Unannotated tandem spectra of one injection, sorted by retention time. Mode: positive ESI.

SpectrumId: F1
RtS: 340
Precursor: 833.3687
136.0765   12
157.1004   3
185.0937   9
197.1299   5
225.1245   7
229.1539   5
242.1114   3
244.1281   4
245.1122   4
260.1235   100
261.1277   12
326.2072   11
340.1491   38
341.1505   6
383.1910   18
384.1942   4
411.1874   42
412.1897   7
423.1887   7
546.2547   5
574.2522   6

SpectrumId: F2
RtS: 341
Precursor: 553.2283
120.0823   24
121.0848   4
166.0876   41
167.0893   5
181.0963   6
183.1491   22
209.0919   14
210.0978   5
211.1461   6
215.1373   9
229.1540   100
230.1133   5
230.1570   21
231.1145   40
232.1200   7
245.1140   5
277.1184   26
278.1210   5
326.2061   4
342.1801   5
342.2381   5
551.3421   14

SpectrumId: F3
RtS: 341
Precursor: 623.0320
229.1561   18
289.9432   9
331.9547   13
349.9645   5
351.9601   9
353.9587   5
373.9658   4
380.1216   4
393.9705   22
413.9750   14
415.9729   14
455.9876   19
457.9828   5
475.9906   22
477.9888   43
478.9836   6
527.1927   15
540.0045   95
541.0084   13
558.0176   38
559.0191   5
623.0321   100

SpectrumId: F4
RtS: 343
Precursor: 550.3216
115.0876   4
120.0838   3
144.1033   5
181.0962   8
183.1508   12
209.0921   8
211.1457   5
217.1339   8
226.1194   9
227.1075   6
229.1185   3
229.1549   100
230.1578   11
245.1185   10
322.1744   3
326.2069   5
342.1792   6
344.1877   4
455.2658   4

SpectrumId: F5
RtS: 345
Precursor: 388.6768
136.0770   65
137.0799   7
141.0661   3
159.0779   6
185.0921   11
187.0720   6
197.1288   90
198.1321   11
203.1032   100
204.1054   8
207.1129   4
225.1234   46
226.1259   4
229.1186   5
312.1541   4
340.1492   57
341.1519   9
366.1659   4
383.1914   6

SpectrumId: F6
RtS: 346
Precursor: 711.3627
212.1405   9
226.1179   9
229.1547   16
244.1282   9
278.1497   11
296.1607   9
314.1337   7
323.1713   17
331.1609   25
391.2340   11
411.1904   6
419.2255   8
428.2133   100
429.2169   23
526.2662   9
575.2826   6
599.3171   14
617.3300   8
673.3364   21
674.3375   9
698.3847   16
699.3896   9

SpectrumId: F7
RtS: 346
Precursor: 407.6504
197.1285   100
198.1319   11
203.1019   18
204.1377   29
225.0920   8
225.1224   12
231.1128   8
238.0809   19
247.1462   12
261.0782   14
261.1602   16
289.1531   9
293.1455   21
294.1424   10
306.1137   9
324.1254   10
341.1329   10
342.1361   29
355.1329   9
358.0722   8
364.1330   26
399.1533   9

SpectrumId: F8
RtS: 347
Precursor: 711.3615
120.0832   6
195.1121   8
212.1393   11
226.1181   10
229.1550   19
244.1310   7
278.1503   9
323.1722   22
331.1615   32
391.2334   12
419.2277   7
428.2132   100
429.2147   26
440.2518   8
526.2645   9
575.2817   7
599.3174   13
617.3281   13
673.3387   24
674.3435   7
698.3878   20
699.3874   9

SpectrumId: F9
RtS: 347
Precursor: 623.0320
183.1503   6
212.1031   7
229.1549   33
230.1127   9
281.1494   7
309.1452   7
331.9530   13
351.9596   6
353.9578   5
373.9617   6
393.9702   22
413.9748   12
415.9722   14
455.9859   18
457.9804   9
475.9913   20
477.9897   34
527.1906   9
540.0059   94
541.0032   10
558.0167   30
623.0320   100

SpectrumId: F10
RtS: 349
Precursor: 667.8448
120.0819   5
147.0773   6
166.0885   4
181.0993   4
209.0907   4
229.1535   6
244.1289   58
245.1316   10
247.1071   3
268.1641   5
278.1479   8
296.1615   7
341.1808   100
342.1838   21
391.2339   4
395.2284   6
419.2256   5
488.2536   4
526.2687   6
599.3159   8
600.3231   4
617.3259   6

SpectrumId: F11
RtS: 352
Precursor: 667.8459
120.0822   4
147.0787   8
181.0967   3
209.0924   5
229.1544   10
244.1290   62
245.1311   10
268.1693   5
278.1495   9
296.1620   7
324.1575   4
341.1818   100
342.1848   17
343.1856   4
391.2343   7
395.2274   6
488.2529   6
526.2685   8
599.3169   6
617.3270   4
665.3262   14
666.3270   5

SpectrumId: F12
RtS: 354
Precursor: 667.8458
120.0822   5
147.0783   8
183.1495   7
209.0914   8
227.1044   5
229.1537   15
244.1285   58
245.1272   9
268.1682   5
278.1495   7
296.1580   8
341.1808   100
342.1819   13
391.2341   9
392.2319   4
395.2273   5
419.2267   6
488.2558   5
526.2715   7
599.3167   7
617.3282   6
665.3226   6

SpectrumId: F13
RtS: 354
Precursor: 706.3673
136.0774   5
183.1494   5
213.0883   6
229.1550   4
230.1138   100
231.1167   10
245.1169   4
312.1552   9
337.2239   18
338.2250   4
365.2188   25
366.2213   5
383.2289   25
384.2316   6
411.2230   35
412.2246   9
574.2866   11
575.2891   4
594.3217   13
595.3291   4
609.3373   13
610.3451   6

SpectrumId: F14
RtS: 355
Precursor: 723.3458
146.0819   4
167.0831   5
183.1503   5
212.1031   22
229.1545   100
230.1128   4
230.1584   11
280.2016   8
289.1027   15
343.1947   5
360.1411   13
379.1975   8
439.2897   28
440.2493   33
440.2947   9
441.2553   8
534.2185   17
535.2217   5
544.2213   4
647.3022   4
673.2788   4
720.3611   4

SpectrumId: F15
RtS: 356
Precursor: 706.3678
183.1500   5
213.0866   4
229.1566   6
230.1135   100
231.1166   12
245.1242   6
252.1335   6
294.1448   4
312.1561   8
337.2242   21
365.2172   22
383.2274   23
384.2322   6
399.1987   4
411.2230   36
412.2251   9
574.2837   10
581.3384   5
594.3219   15
595.3292   5
609.3414   13
610.3420   6

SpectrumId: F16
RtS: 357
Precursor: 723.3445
146.0823   5
183.1498   5
212.1029   24
229.1550   100
230.1572   12
261.1103   4
280.2012   6
289.1031   13
343.1948   5
360.1378   13
379.1957   4
423.2252   4
439.2895   12
440.2493   33
441.2518   9
516.2084   5
534.2173   17
535.2204   6
605.2548   3
647.3081   6
673.2847   4
720.3559   7

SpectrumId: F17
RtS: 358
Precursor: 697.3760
116.0698   9
169.1352   8
183.1508   18
187.1095   9
199.1104   10
207.1128   11
211.1455   14
215.1389   9
217.1189   76
218.1215   16
229.1556   32
230.1192   10
244.1292   24
245.1164   28
267.1341   100
268.1380   18
312.1916   11
318.1647   19
326.2034   8
352.2201   9
380.2150   29
481.2608   10

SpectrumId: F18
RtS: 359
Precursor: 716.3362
183.1494   10
186.1267   5
211.1485   6
212.1030   23
217.1203   18
229.1557   100
230.1116   15
230.1539   13
244.1349   10
245.1120   15
275.0870   24
343.1976   5
346.1233   14
347.1253   5
380.2170   8
439.2831   7
440.2487   27
441.2537   7
481.2623   15
512.2019   5
534.2196   17
647.3125   6

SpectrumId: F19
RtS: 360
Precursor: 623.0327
125.9929   4
229.1542   6
269.9386   6
289.9453   4
331.9534   9
351.9583   8
393.9711   20
395.9651   5
411.9821   3
413.9733   11
415.9720   18
416.9567   4
455.9893   15
457.9807   6
475.9921   17
477.9895   35
540.0062   91
541.0067   9
558.0172   30
559.0270   4
623.0320   100

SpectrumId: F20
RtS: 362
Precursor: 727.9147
169.1325   12
197.1272   6
212.1030   7
215.1408   19
229.1542   31
230.1134   13
244.1294   100
245.1311   16
325.1366   7
338.1309   7
344.1800   8
409.2081   8
409.2809   6
437.2029   22
438.2254   8
440.2515   11
466.2956   6
495.2438   7
496.2429   6
550.3007   13
607.3124   7
662.4169   6

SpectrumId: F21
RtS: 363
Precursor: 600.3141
120.0832   12
136.0762   15
155.0811   13
180.0385   10
183.1505   56
185.1637   6
211.1452   50
212.1481   9
217.1328   38
229.1544   60
230.1590   11
245.1233   16
247.1192   100
248.1228   18
263.1377   10
275.1143   54
286.1740   15
326.2082   12
372.1695   9
383.2304   51
384.2344   10
411.2241   7

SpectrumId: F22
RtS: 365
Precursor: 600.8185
136.0763   11
155.0823   12
183.1508   11
211.1442   22
217.1337   18
229.1545   62
230.1590   8
245.1282   16
247.1187   20
275.1135   21
286.1748   21
294.1446   10
312.1562   15
326.2073   11
360.1912   8
372.1635   7
383.2285   100
384.2290   22
399.2009   9
411.2246   28
412.2270   7
530.2938   9

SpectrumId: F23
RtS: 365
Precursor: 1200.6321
217.1340   4
229.1552   9
245.1179   3
286.1789   4
383.2282   100
384.2310   21
385.2368   3
399.2030   8
408.1918   3
411.2230   15
574.2881   18
575.2906   8
627.3488   65
628.3523   28
629.3561   5
671.3382   4
790.4156   12
791.4174   8
818.4048   6

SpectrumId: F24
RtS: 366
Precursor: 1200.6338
217.1321   5
229.1561   14
245.1169   4
344.1769   4
383.2286   100
384.2321   19
399.2011   6
408.1824   3
411.2241   15
574.2838   16
575.2922   6
583.3218   3
627.3501   55
628.3544   20
629.3538   3
671.3397   4
790.4181   10
791.4216   5
818.4217   4

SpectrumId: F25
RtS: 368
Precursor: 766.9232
169.1343   15
199.1093   14
227.1024   32
229.1532   16
244.1254   9
310.1373   14
342.1792   13
344.1808   97
345.1835   24
381.2117   29
409.2093   66
410.2123   15
455.2630   19
480.2823   25
508.2756   100
509.2803   27
520.3109   8
583.3228   69
584.3282   26
607.3433   39
608.3450   13
682.3937   10

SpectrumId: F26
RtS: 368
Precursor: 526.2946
120.0835   13
148.0634   6
159.0910   6
195.1111   9
197.1658   33
198.1661   6
209.0931   8
217.1347   10
225.1592   24
226.1613   6
229.1507   6
245.1137   100
246.1165   16
342.1799   43
343.1851   7
358.2120   7
427.2642   11
455.2661   29
456.2650   10
472.2926   10
486.2738   7
524.2570   7

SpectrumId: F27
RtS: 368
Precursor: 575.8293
98.1007   40
186.1241   34
195.1174   20
197.1649   79
199.1071   40
211.1435   21
215.1409   69
222.1228   52
225.1611   51
227.1020   72
229.1164   42
229.1535   49
245.1288   26
268.2012   23
326.1775   21
326.2069   65
342.1830   66
344.1828   100
427.2724   32
455.2623   69
456.2620   25
472.2918   22

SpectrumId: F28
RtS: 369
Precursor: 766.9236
169.1348   22
227.1021   29
229.1178   9
268.2016   7
296.1959   9
310.1403   21
342.1805   9
344.1812   100
345.1833   19
381.2124   31
409.2069   83
410.2099   23
455.2629   13
472.2938   7
480.2821   21
508.2753   100
509.2784   26
583.3228   68
584.3275   22
607.3439   37
608.3464   11
682.3895   9

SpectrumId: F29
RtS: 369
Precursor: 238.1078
103.0566   16
120.0824   100
121.0867   11

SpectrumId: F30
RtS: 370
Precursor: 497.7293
116.0724   100
120.0829   18
136.0770   71
185.0562   11
197.1272   13
211.1416   11
229.1536   71
231.0648   16
233.1291   58
233.1683   11
244.0924   42
245.1366   19
248.0863   22
260.0923   21
261.1205   13
261.1558   14
262.1072   12
331.1284   16
342.0863   13
359.1175   61
461.1684   15
478.1935   14

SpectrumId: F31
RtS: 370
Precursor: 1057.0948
245.1130   100
246.1158   11
342.1813   5
355.1575   4
356.1457   4
373.1691   10
583.3212   36
584.3234   14
638.3434   3
827.4306   29
828.4338   18
829.4257   5
843.4411   3
891.4959   4
926.5132   3
1032.6201   3

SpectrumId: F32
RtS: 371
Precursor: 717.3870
169.1338   10
229.1551   7
245.1131   100
246.1154   13
292.1304   6
296.1969   7
310.1403   13
342.1813   7
381.2104   20
409.2071   49
410.2098   10
455.2670   11
472.2859   5
480.2791   13
508.2762   45
509.2778   10
555.3282   6
583.3228   40
584.3253   18
585.3231   5
607.3429   13
608.3445   7

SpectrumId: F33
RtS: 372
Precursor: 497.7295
116.0725   100
117.0702   17
136.0776   74
216.0930   17
229.1532   22
230.0792   19
231.1106   18
233.1286   74
233.1670   16
234.1615   15
244.0912   29
248.0860   51
261.1206   28
279.1306   18
313.1116   18
332.1232   14
359.1183   56
376.1860   14
391.1602   20
461.1608   18
477.1631   13
478.1911   15

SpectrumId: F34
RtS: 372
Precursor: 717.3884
169.1343   10
197.1282   5
229.1543   6
245.1131   100
246.1165   11
296.1936   5
310.1400   10
342.1800   9
381.2126   16
382.2149   4
409.2071   38
410.2098   10
455.2652   13
480.2820   10
481.2845   4
508.2747   40
509.2765   12
555.3283   5
583.3235   44
584.3255   15
607.3452   14
682.3945   5

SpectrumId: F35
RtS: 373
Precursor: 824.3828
212.1033   25
213.0877   7
217.0821   14
229.1552   100
230.1567   13
275.1077   7
288.1200   12
314.1574   6
358.1378   6
376.1512   12
419.1917   7
440.2490   64
441.2522   13
473.1661   22
491.1751   60
492.1786   10
516.2000   7
534.2173   25
535.2231   8
562.2151   39
563.2157   13
647.3015   19

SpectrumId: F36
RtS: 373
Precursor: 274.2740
102.0931   3
106.0886   8
117.0708   1
118.0633   1
130.0703   3
142.0655   1
149.0827   1
153.0632   1
156.0785   2
184.0752   6
184.1346   1
202.0856   2
212.0635   2
229.0542   1
230.2479   2
256.2609   16
257.2670   6
274.2740   100

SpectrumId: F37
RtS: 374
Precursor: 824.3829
212.1030   25
217.0823   13
229.1547   100
230.1572   12
245.1095   7
275.1053   9
288.1183   16
358.1378   7
376.1498   14
427.1579   7
440.2498   51
441.2530   13
473.1669   23
474.1714   7
491.1755   68
492.1786   12
493.1831   6
534.2191   30
562.2149   40
563.2156   13
647.3026   19
648.3075   7

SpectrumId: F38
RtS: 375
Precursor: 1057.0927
215.1401   4
229.1521   6
230.1138   3
244.1311   4
245.1135   100
246.1159   13
254.1505   4
326.2050   5
355.1561   5
373.1723   8
455.2630   6
583.3221   34
584.3264   14
638.3445   4
682.3895   5
827.4337   40
828.4319   16
829.4285   9
891.4945   4
893.4852   4
926.5043   5
1032.6208   6

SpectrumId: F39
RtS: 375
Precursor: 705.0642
116.0732   9
226.1547   21
227.1587   8
229.1554   65
230.1132   19
241.0832   8
244.1263   15
245.0793   12
245.1150   100
246.1146   8
254.1499   25
255.1506   7
259.0959   12
288.1185   9
326.2077   9
440.2499   21
455.2684   19
472.2943   8
534.2137   9
583.3192   25
584.3228   11
638.3442   13

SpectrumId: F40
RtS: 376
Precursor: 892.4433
151.0488   11
205.0988   18
211.1453   10
215.1386   21
222.1248   100
223.1270   15
226.1214   12
229.1526   20
230.1125   18
244.1271   12
245.1130   19
250.1196   51
284.1231   47
285.1244   10
344.1828   13
369.2157   30
397.2065   52
398.2107   15
496.2779   25
583.3158   11
643.3328   99
644.3380   37

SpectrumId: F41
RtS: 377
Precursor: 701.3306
183.1484   10
185.0943   10
212.1032   27
217.0856   8
227.0698   11
229.1548   100
230.1599   11
244.1304   6
245.0771   26
245.1149   12
288.1180   16
314.1526   11
316.1149   32
343.1981   8
413.1663   8
440.2475   28
441.2571   12
516.2023   6
534.2200   23
583.3212   10
644.0079   8
647.3058   14

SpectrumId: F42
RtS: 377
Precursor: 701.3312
167.0835   9
183.1472   7
185.0958   5
212.1059   19
215.1366   8
227.0672   9
229.1545   100
230.1142   6
230.1587   14
245.0750   17
245.1143   11
288.1179   15
314.1492   5
316.1122   18
317.1245   5
343.1996   5
413.1617   7
440.2461   21
441.2458   7
534.2175   14
629.2573   5
647.2921   10

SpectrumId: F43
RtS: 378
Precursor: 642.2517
116.0742   4
136.0803   4
147.0770   7
167.0819   87
168.0868   12
170.0587   3
183.1523   7
185.0565   6
195.0769   100
196.0799   13
213.0875   5
215.1365   6
229.1535   8
230.1154   5
244.0936   5
245.0758   14
262.1021   26
353.1649   12
354.1632   4
381.1534   13
382.1689   6
496.1835   5

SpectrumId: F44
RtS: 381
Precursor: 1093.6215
227.1027   9
245.1123   7
261.1235   7
344.1814   100
345.1816   16
376.1840   20
377.1824   7
472.2388   20
583.3224   15
585.3221   5
601.2631   8
638.3441   13
639.3693   6
714.3524   5
715.3494   5
848.4396   8
849.4485   5
926.5045   27
927.5013   16
948.4815   9
1032.6078   10
1090.5363   5

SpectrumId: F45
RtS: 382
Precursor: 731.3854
169.1361   10
227.1002   13
229.1555   27
230.1125   13
244.1275   10
245.1137   100
246.1153   15
338.1353   9
338.1688   8
342.1832   17
343.1952   9
344.1842   17
359.1178   9
409.2088   16
437.2025   43
455.2669   12
508.2741   12
536.2660   31
537.2751   10
583.3240   40
584.3264   19
635.3415   9

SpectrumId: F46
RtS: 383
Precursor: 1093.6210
227.1001   14
229.1541   7
245.1128   17
261.1245   7
326.2058   7
344.1815   100
345.1828   22
376.1849   30
472.2386   13
473.2387   8
506.2223   10
583.3220   26
584.3338   9
601.2689   13
638.3433   12
714.3511   8
715.3384   10
848.4341   10
926.5025   25
927.5128   18
928.5090   7
1032.6099   16

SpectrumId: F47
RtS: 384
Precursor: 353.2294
116.0717   6
120.0828   19
125.0717   15
140.1101   9
159.0903   5
164.0815   10
168.0869   7
172.0138   8
193.1336   7
196.1180   5
202.0850   8
215.0431   6
217.1329   6
227.0881   5
246.1605   6
282.0905   5
316.1443   5
325.0683   5
334.1690   6
335.2174   8
351.1765   6
353.2276   100

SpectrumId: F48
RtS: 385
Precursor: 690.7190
167.0836   5
183.1135   7
212.1017   10
227.0671   13
229.1539   41
244.1316   5
245.1134   100
246.1172   10
270.1101   5
298.1050   5
314.1842   5
342.1825   12
406.1926   22
411.1890   5
427.2605   5
440.2468   9
455.2681   7
473.2939   5
555.3299   7
583.3250   27
584.3275   10
638.3510   8

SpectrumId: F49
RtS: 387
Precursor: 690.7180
148.0639   8
195.1116   6
211.1446   6
212.1031   7
215.1384   7
227.0662   7
229.1542   38
230.1154   6
230.1581   7
245.1133   100
246.1176   15
267.1330   7
342.1802   15
406.1950   30
409.2440   6
440.2508   10
455.2625   17
534.2169   7
555.3322   8
583.3236   32
584.3186   12
638.3511   13

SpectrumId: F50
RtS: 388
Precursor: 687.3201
167.0828   14
183.1495   12
197.1251   10
212.1042   30
215.1396   36
217.1234   12
229.1540   100
230.1597   13
244.1302   29
245.1117   73
350.1361   9
359.1378   10
384.1439   14
406.1913   13
409.2471   10
440.2497   20
453.1703   11
455.2659   17
583.3226   20
600.2367   12
638.3430   23
687.3135   11

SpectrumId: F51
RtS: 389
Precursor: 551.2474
120.0829   11
138.0520   11
227.1143   11
229.1557   12
230.1084   10
244.1305   30
251.1381   43
252.1387   8
305.0870   43
323.1044   31
341.1086   14
420.1502   54
421.1589   9
438.1650   89
439.1657   26
451.2174   9
505.2366   13
506.2428   14
533.2380   44
534.2368   20
548.2825   18
551.2451   100

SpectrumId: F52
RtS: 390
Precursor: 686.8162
116.0719   11
167.0818   13
183.1508   12
212.1037   22
213.0999   11
215.1336   16
229.1215   12
229.1559   100
230.1116   15
230.1550   17
243.1290   12
244.1288   24
245.1194   22
272.1634   13
279.1025   10
279.1354   11
326.1967   16
344.1716   11
440.2563   22
453.1603   15
534.2224   22
647.3080   11

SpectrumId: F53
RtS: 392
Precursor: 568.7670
127.0899   12
141.1043   20
169.0987   24
185.1639   11
186.1236   100
187.1252   15
201.1240   41
213.0876   12
214.1169   18
215.1400   17
229.1211   21
229.1552   27
230.1145   24
231.0967   18
245.1188   10
266.1501   10
284.1245   77
312.1540   36
330.1679   15
369.2123   20
397.2078   47
496.2711   21

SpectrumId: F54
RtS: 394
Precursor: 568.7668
102.0586   8
127.0888   10
141.1034   10
155.0845   10
169.0994   13
186.1237   100
187.1262   12
201.1232   34
214.1163   12
229.1547   12
230.1147   14
244.1295   8
256.1291   10
266.1506   8
284.1248   60
285.1280   8
312.1558   30
330.1649   8
369.2122   20
397.2064   35
429.2309   8
496.2768   15

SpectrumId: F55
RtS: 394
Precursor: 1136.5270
230.1062   11
244.1309   12
245.1180   9
284.1245   18
344.1836   14
397.2061   31
496.2804   23
497.2820   11
527.2007   9
610.3223   16
625.3151   20
681.3912   12
709.3880   19
710.3815   15
825.4385   61
826.4390   20
923.4113   66
924.4210   37
925.4335   10
1038.5432   23
1039.5532   17
1136.5223   100

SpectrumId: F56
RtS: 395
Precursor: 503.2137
120.0845   7
130.0668   9
144.0822   5
146.0577   6
159.0915   6
169.1018   5
170.0592   10
183.0938   14
184.0737   51
185.0780   8
188.0689   10
199.1080   7
202.1591   7
229.0969   100
229.1608   6
230.1027   15
231.1154   6
244.0968   5
255.1504   5
259.1822   7
287.1672   5
444.3552   5

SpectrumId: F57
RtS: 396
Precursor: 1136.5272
245.1112   10
284.1222   26
397.2079   45
496.2769   34
497.2854   10
527.2198   9
610.3179   22
611.3210   10
625.3197   23
640.3091   7
694.3460   8
709.3929   22
710.3945   11
825.4370   55
826.4417   23
827.4577   8
838.4294   10
923.4146   82
924.4208   44
1038.5566   15
1039.5533   14
1136.5248   100

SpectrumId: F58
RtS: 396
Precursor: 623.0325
183.1509   13
211.1468   10
229.1543   9
273.1351   24
289.9432   7
301.1290   14
331.9525   13
337.1733   7
351.9598   10
353.9559   6
393.9693   19
413.9744   17
415.9718   13
455.9897   21
457.9803   8
475.9949   20
477.9886   37
478.9868   6
540.0062   100
541.0079   12
558.0190   29
623.0309   99

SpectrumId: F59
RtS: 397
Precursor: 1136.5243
284.1242   18
369.2097   8
397.2094   38
496.2763   29
497.2380   8
497.2802   8
527.2059   7
610.3200   25
611.3226   11
625.3213   17
640.2952   7
709.3895   27
710.3872   8
825.4333   46
826.4403   22
838.4390   9
923.4159   100
924.4203   43
925.4181   8
1038.5479   20
1039.5479   13
1136.5275   92

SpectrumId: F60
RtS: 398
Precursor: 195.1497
107.0471   8
109.0676   5
124.1031   5
125.1098   17
135.0462   5
136.0735   3
137.0721   100
138.0778   6
150.1292   4
151.0868   5
152.1327   3
153.1028   5
154.0783   3
169.0757   3
171.0140   6
180.1255   35
195.1502   51

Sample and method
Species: Staphylococcus aureus
Mass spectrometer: maXis
Study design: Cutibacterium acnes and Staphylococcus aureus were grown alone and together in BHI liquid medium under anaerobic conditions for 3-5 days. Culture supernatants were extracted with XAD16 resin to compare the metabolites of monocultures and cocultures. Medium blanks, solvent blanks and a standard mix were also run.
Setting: anaerobic culture
Strain: JE2
Medium: BHI liquid medium
Method: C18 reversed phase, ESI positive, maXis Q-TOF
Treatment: monoculture
Material: culture supernatant XAD16 extract
Project: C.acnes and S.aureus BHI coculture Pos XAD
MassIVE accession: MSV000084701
